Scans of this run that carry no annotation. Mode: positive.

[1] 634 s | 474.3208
30-100%: 178.049	196.060
5-30%: 132.043	134.059	160.039	179.053	197.064
0-5%: 153.041

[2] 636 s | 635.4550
30-100%: 337.206	355.215	373.225	635.456
5-30%: 321.242	322.245	334.243	335.124	338.206	356.219	371.188	374.230
0-5%: 323.240	327.226	333.239	336.126	337.102	355.057	359.215

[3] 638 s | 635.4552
30-100%: 337.206	355.215	373.226	635.452
5-30%: 321.241	322.244	333.239	334.241	335.120	337.118	338.213	339.194	356.217	357.211	374.227
0-5%: 169.059	213.137	303.166	308.076	346.746	371.183	371.189

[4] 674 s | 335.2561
30-100%: 335.253
5-30%: 119.085	129.023	131.000	133.000	141.111	156.991	167.012	170.995	175.017	184.980	187.015	189.006	191.027	193.159	197.012	204.988	217.029	277.091	318.192	333.148	333.272

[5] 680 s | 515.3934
30-100%: 112.028	160.039	231.142	331.211	350.261
5-30%: 130.999	178.047	205.040	208.994	210.993	223.045	233.003	238.068	240.169	240.249	295.189	311.165	313.200	337.177	350.756	387.247	388.241

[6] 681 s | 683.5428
30-100%: 353.265	369.206
5-30%: 231.141	335.255	351.255	354.270	370.208
0-5%: 336.257	350.257	351.283	371.208

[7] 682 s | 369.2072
30-100%: 369.207
5-30%: 95.087	97.064	100.991	112.030	113.127	116.927	118.972	137.140	149.130	151.152	162.136	178.946	182.953	186.983	187.011	194.025	197.060	222.954	240.267	308.129	313.201

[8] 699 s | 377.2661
30-100%: 339.219	357.231	377.266
5-30%: 107.091	109.102	137.044	138.135	149.023	157.002	161.125	201.164	208.118	273.130	286.967	303.227	304.239	315.172	321.205	336.864	339.284	340.213	358.223

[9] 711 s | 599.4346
30-100%: 337.203
5-30%: 95.087	176.160	247.233	252.062	265.247	285.225	301.301	303.277	319.194	320.200	321.240	334.763	337.051	337.160	337.289	338.066	338.214	339.212	355.212	385.181	545.224

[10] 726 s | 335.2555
30-100%: 335.257
5-30%: 105.033	109.116	121.080	125.131	129.066	137.005	138.105	140.999	147.977	149.023	159.118	165.090	170.992	179.050	181.026	225.047	238.180	248.248	291.066	295.170	324.718

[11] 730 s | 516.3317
30-100%: 134.060	160.039	178.050	238.071
5-30%: 132.044	161.042	179.052	196.059	239.075
0-5%: 135.062	144.054

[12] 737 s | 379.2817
30-100%: 379.280
5-30%: 305.245	306.256	313.205	331.218
0-5%: 82.114	95.085	98.059	108.076	135.117	148.989	153.024	157.005	167.035	173.055	178.051	203.029	205.016	295.197	326.192	333.168	377.211

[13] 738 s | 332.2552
30-100%: 95.106	109.101	119.087	123.116	127.100	129.066	133.027	133.098	147.116	149.133	151.146	158.972	177.124	179.146	179.172	189.168	229.054	245.231	281.247	287.250	330.250	332.255

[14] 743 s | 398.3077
30-100%: 160.990	169.030	170.997	172.990	175.003	176.987	179.003	186.011	186.979	189.004	191.000	266.284	267.284	333.167	352.310	398.306
5-30%: 168.040	176.000	197.062	201.019	315.162	384.102

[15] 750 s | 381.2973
30-100%: 130.998	142.998	152.996	167.036	170.995	174.990	181.051	185.011	187.004	189.004	199.025	203.022	381.298
5-30%: 128.985	139.006	140.997	165.017	171.997	172.990	199.001	213.017	217.035

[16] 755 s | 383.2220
30-100%: 114.982	187.007	338.341	383.221
5-30%: 95.087	100.075	109.100	111.080	121.100	123.117	139.002	139.144	154.027	155.018	171.013	172.988	183.047	190.006	191.001	303.303	321.311	322.318

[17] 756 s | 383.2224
30-100%: 383.222
5-30%: 111.081	139.003	141.019	144.995	149.135	158.985	172.991	185.008	187.001	192.006	192.994	198.184	199.029	200.004	212.199	233.227	235.075	254.284	321.318	338.339	381.297

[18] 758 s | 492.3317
30-100%: 132.044	134.060	160.039	178.050	238.071
5-30%: 86.121	112.057	152.077	153.046	161.041	179.053	192.047	196.061	199.141	220.060	233.899	239.074	327.054	349.264	351.252	366.843	418.241

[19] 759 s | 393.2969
30-100%: 393.297
5-30%: 107.090	116.975	145.096	147.115	156.973	158.993	167.038	170.991	173.012	174.990	175.146	184.986	185.004	187.031	189.003	196.062	233.079	236.093	305.244	349.181	391.389

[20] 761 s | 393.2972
30-100%: 158.995	393.297
5-30%: 98.960	116.972	121.102	149.140	167.055	169.054	173.010	174.991	181.057	184.986	185.010	189.004	199.025	203.017	211.065	246.083	305.241	349.186	358.135	391.284

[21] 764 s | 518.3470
30-100%: 134.060	160.039	178.049	238.070
5-30%: 132.043	133.046	135.060	161.044	196.060	239.074
0-5%: 104.050	144.057	162.042	179.052	240.073	349.272	475.311	479.308

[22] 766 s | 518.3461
30-100%: 160.039	178.049	238.072
5-30%: 132.043	134.059	144.060	161.042	196.061	209.145	239.071
0-5%: 62.072	120.914	147.124	150.073	153.128	176.073	181.208	240.176	475.322	516.383

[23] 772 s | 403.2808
30-100%: 403.281
5-30%: 99.980	111.114	117.957	137.066	155.003	157.109	169.031	182.896	183.116	189.992	215.107	245.192	269.271	297.864	309.181	315.231	349.004	357.237	385.103	401.259	401.366

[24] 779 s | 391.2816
30-100%: 317.244	391.280
5-30%: 116.970	145.017	157.014	174.987	180.992	212.158	215.889	271.117	298.928	318.250	348.247	389.253
0-5%: 66.929	153.125	157.103	174.132	183.091	217.033	241.196	346.828

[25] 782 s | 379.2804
30-100%: 379.280
5-30%: 117.955	121.082	139.076	140.986	169.099	169.119	174.987	176.974	185.009	197.907	201.875	212.147	214.250	221.090	238.270	243.105	305.035	312.886	319.255	319.280	376.932

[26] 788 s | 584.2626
30-100%: 299.139
5-30%: 286.130	300.142
0-5%: 287.135

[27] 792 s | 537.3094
30-100%: 537.310
5-30%: 123.119	143.028	145.111	167.034	186.046	191.115	193.195	234.109	235.144	237.114	245.046	275.115	281.958	334.174	395.193	467.163	472.359	492.555	493.325	497.278	535.325

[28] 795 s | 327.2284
30-100%: 327.230
5-30%: 109.104	121.078	121.097	148.085	159.138	165.113	189.089	203.173	217.884	220.872	234.133	235.899	243.880	256.265	258.886	261.900	267.268	283.265	285.277	325.191	325.217

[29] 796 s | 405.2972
30-100%: 405.297
5-30%: 98.983	241.128	268.292	284.249	317.244	331.260	360.325
0-5%: 133.103	137.059	146.065	158.039	160.034	171.998	213.884	216.099	242.848	259.712	284.910	318.261	361.332	381.072

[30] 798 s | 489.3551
30-100%: 489.353
5-30%: 126.098	132.105	134.057	139.146	148.025	160.042	182.938	195.099	228.051	257.143	310.170	321.242	330.185	342.032	374.229	385.231	411.371	447.311	451.664	472.333	487.367

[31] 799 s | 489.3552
30-100%: 489.354
5-30%: 122.068	159.115	166.070	181.083	191.181	243.216	253.209	271.241	283.134	293.799	300.208	313.253	322.223	327.233	335.247	345.681	371.233	429.153	432.358	487.282	487.583

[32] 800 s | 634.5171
30-100%: 574.498	575.500	615.491	634.516
5-30%: 105.066	166.975	244.924	293.077	322.990	340.211	371.276	380.285	405.306	466.304	533.463	576.509	578.534	592.508	613.469	616.484	631.488	632.487

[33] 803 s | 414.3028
30-100%: 282.278	294.280	340.284
5-30%: 114.040	115.019	116.071	240.269	254.283	283.281	284.283	295.282	301.142	340.321	341.287	394.276	396.293	397.290	414.301
0-5%: 144.067	160.044	200.074	352.301

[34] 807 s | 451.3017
30-100%: 451.302
5-30%: 184.952	215.087	296.206	301.144	379.283	411.080	413.263	423.137
0-5%: 122.125	123.125	128.964	156.141	158.967	161.138	189.016	223.133	280.179	350.275	393.295	432.293	448.304

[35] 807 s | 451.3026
30-100%: 451.303
5-30%: 197.060	209.089	379.285	413.268
0-5%: 49.039	99.076	139.074	147.112	151.037	165.126	183.083	185.041	202.044	209.060	301.138	368.199	372.254	395.256	413.353	419.319	432.302

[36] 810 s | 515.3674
30-100%: 134.056	160.037	221.115	515.370
5-30%: 73.981	76.044	106.077	144.083	161.042	178.049	181.131	199.142	201.059	238.069	261.143	280.232	291.112	317.242	403.286	408.782	459.303	499.326

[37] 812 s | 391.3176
30-100%: 149.023	391.319
5-30%: 107.082	121.023	150.026
0-5%: 52.060	55.039	133.063	164.034	167.029	173.136	177.094	178.051	182.041	195.120	201.161	209.097	226.050	297.226	389.194	389.257	389.386

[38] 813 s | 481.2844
30-100%: 481.282
5-30%: 135.033	143.128	145.099	175.014	189.013	197.043	217.120	230.081	236.059	257.054	291.106	292.764	299.130	332.175	389.374	401.341	423.112	441.336	451.415	460.685	478.331

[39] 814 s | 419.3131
30-100%: 419.312
5-30%: 125.056	149.132	331.257	332.266
0-5%: 134.063	136.034	167.081	178.049	180.997	181.163	199.032	215.212	227.076	265.267	291.174	308.716	317.242	360.214	366.196	370.916	384.042

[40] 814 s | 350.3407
30-100%: 350.340
5-30%: 101.998	112.075	117.069	150.063	154.120	161.135	168.138	182.152	184.072	196.166	205.158	224.196	257.248	264.282	280.268	294.273	348.165
0-5%: 111.043	211.186	244.184	305.084

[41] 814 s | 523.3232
30-100%: 451.298	523.323
5-30%: 104.109	134.058	154.054	167.081	167.111	190.011	209.086	212.917	215.092	320.971	340.187	348.178	357.197	394.316	452.305	472.199	481.284	482.296	520.376	521.424

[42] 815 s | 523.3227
30-100%: 523.324
5-30%: 134.972	154.995	167.083	190.168	193.079	203.028	224.919	251.053	289.785	290.984	326.998	329.175	346.221	347.028	352.809	423.114	451.305	467.838	481.283	482.284	521.375

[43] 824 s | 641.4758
30-100%: 639.464	641.472
5-30%: 133.089	137.133	141.088	160.047	284.890	295.256	299.296	317.226	332.235	348.230	413.260	452.247	520.186	547.167	578.544	597.791	598.447	598.588	638.437	639.544

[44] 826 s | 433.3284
30-100%: 433.330
5-30%: 104.054	110.107	149.026	167.040	179.031	195.993	217.132	243.914	267.122	294.252	304.217	317.244	331.176	331.252	355.267	373.232	391.259	396.415	414.312	431.175	431.356

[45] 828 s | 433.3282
30-100%: 433.329
5-30%: 93.072	130.164	134.100	137.058	138.131	147.117	149.021	149.064	160.052	174.985	175.143	189.007	245.183	297.284	309.691	317.248	318.251	321.139	395.280	431.168	431.278

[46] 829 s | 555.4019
30-100%: 261.145	443.308	553.383	555.401
5-30%: 100.971	162.909	183.135	227.208	254.279	259.081	262.147	263.070	267.171	299.038	306.279	309.298	315.070	317.238	328.328	368.177	498.209	552.523

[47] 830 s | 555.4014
30-100%: 553.382	555.401
5-30%: 160.034	184.890	232.094	234.787	243.849	261.144	301.152	317.243	318.246	341.297	358.654	385.114	386.176	411.201	444.239	473.353	536.509	538.520	552.507	553.520

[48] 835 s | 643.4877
30-100%: 641.473	643.490
5-30%: 111.121	154.054	209.113	220.144	221.118	243.750	249.143	250.094	261.143	266.175	284.814	330.247	331.232	346.234	349.194	428.321	514.905	553.438	640.462	641.574

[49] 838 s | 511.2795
30-100%: 142.938
5-30%: 95.081	161.140	164.035	174.872	181.059	216.161	223.086	227.097	263.199	286.960	307.809	309.821	318.793	343.188	362.978	363.800	381.795	406.796	478.783	509.376	509.583

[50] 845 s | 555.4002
30-100%: 142.938	555.401
5-30%: 104.860	124.086	133.083	212.037	251.122	309.240	313.188	318.274	319.266	339.314	343.257	352.071	357.695	387.302	393.293	440.293	468.384	495.475	498.502	552.354

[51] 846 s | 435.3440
30-100%: 435.345
5-30%: 319.260
0-5%: 130.999	139.075	167.016	173.014	184.174	191.027	191.981	193.026	208.070	221.086	248.086	268.144	320.267	333.283	350.145	351.191	359.374	394.380	397.278	420.290

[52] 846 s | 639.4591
30-100%: 637.435	639.458
5-30%: 124.128	125.099	135.113	147.112	221.078	281.238	293.220	299.255	309.177	323.201	337.321	342.242	347.216	348.217	353.262	355.264	448.236	471.308	578.537	637.214

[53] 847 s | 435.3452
30-100%: 435.343
5-30%: 319.261
0-5%: 113.080	125.053	139.071	151.074	158.995	196.073	209.103	238.236	269.186	304.282	320.265	328.173	333.278	355.720	356.122	387.165	394.345	396.411	403.136	429.025

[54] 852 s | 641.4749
30-100%: 641.474
5-30%: 639.412	639.456
0-5%: 88.058	109.100	110.034	117.072	131.084	164.152	192.114	220.142	221.116	233.216	279.348	340.160	347.222	349.229	376.330	512.454	515.261	559.934	575.568

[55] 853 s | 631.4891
30-100%: 335.219	629.469	631.489
5-30%: 131.097	146.910	177.169	235.135	263.122	314.664	327.236	331.102	333.245	334.200	336.223	337.235	343.102	353.263	424.267	429.239	495.303	549.219	587.427

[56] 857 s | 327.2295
30-100%: 327.228
5-30%: 115.965	117.961	118.970	124.088	181.099	192.871	210.881	215.888	219.034	220.867	232.864	233.904	235.897	236.900	238.876	238.902	243.890	245.874	249.073	261.895	325.214

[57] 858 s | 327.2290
30-100%: 327.229
5-30%: 117.962	210.886	215.889	222.860	230.865	240.869	243.891	263.888	325.221
0-5%: 98.960	124.102	186.221	192.881	210.185	213.887	215.921	216.884	217.884	220.869	233.904	255.091

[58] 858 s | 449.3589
30-100%: 449.358
5-30%: 97.068	135.078	138.084	149.047	156.141	176.152	177.111	181.088	185.981	229.082	257.159	281.115	313.167	333.280	361.975	362.330	374.312	389.253	402.183	432.243	447.276

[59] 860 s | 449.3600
30-100%: 333.274	449.358
5-30%: 98.973	140.063	149.026	150.027	173.008	187.038	219.067	280.063	281.161	301.108	315.186	333.212	334.280	347.780	409.257	414.198	430.167	441.829	442.920	447.292

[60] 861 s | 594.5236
30-100%: 534.501	536.519	594.523
5-30%: 142.937	143.138	157.106	267.064	327.112	336.847	358.271	358.308	404.214	429.254	431.276	447.281	511.276	527.895	535.504	537.521	552.415	552.602	592.675

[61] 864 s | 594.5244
30-100%: 534.502	535.506	536.517	594.524
5-30%: 116.076	142.938	158.963	177.156	193.038	200.001	255.057	261.072	303.160	316.267	355.323	429.264	478.431	500.773	502.411	537.523	592.438	592.680

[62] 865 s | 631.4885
30-100%: 331.100	335.220	337.234	631.487
5-30%: 97.078	101.059	142.938	175.833	195.107	221.119	326.961	327.233	332.113	336.220	338.237	343.094	349.235	518.714	533.077	589.442	629.236	629.468

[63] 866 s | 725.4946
30-100%: 725.494
5-30%: 233.172	255.196	372.898	409.274	416.296	437.291	438.293	438.794	447.290	458.808	466.312	467.298	467.807	495.334	496.339	505.336	554.368	563.390	661.955	669.118	679.454

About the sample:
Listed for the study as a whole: Homo sapiens, Rattus norvegicus
Instrument: maXis
Preparation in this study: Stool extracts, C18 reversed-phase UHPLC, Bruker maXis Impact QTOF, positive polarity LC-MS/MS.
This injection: material: stool; method: C18 RP-UHPLC, positive mode, Bruker maXis Impact
Study: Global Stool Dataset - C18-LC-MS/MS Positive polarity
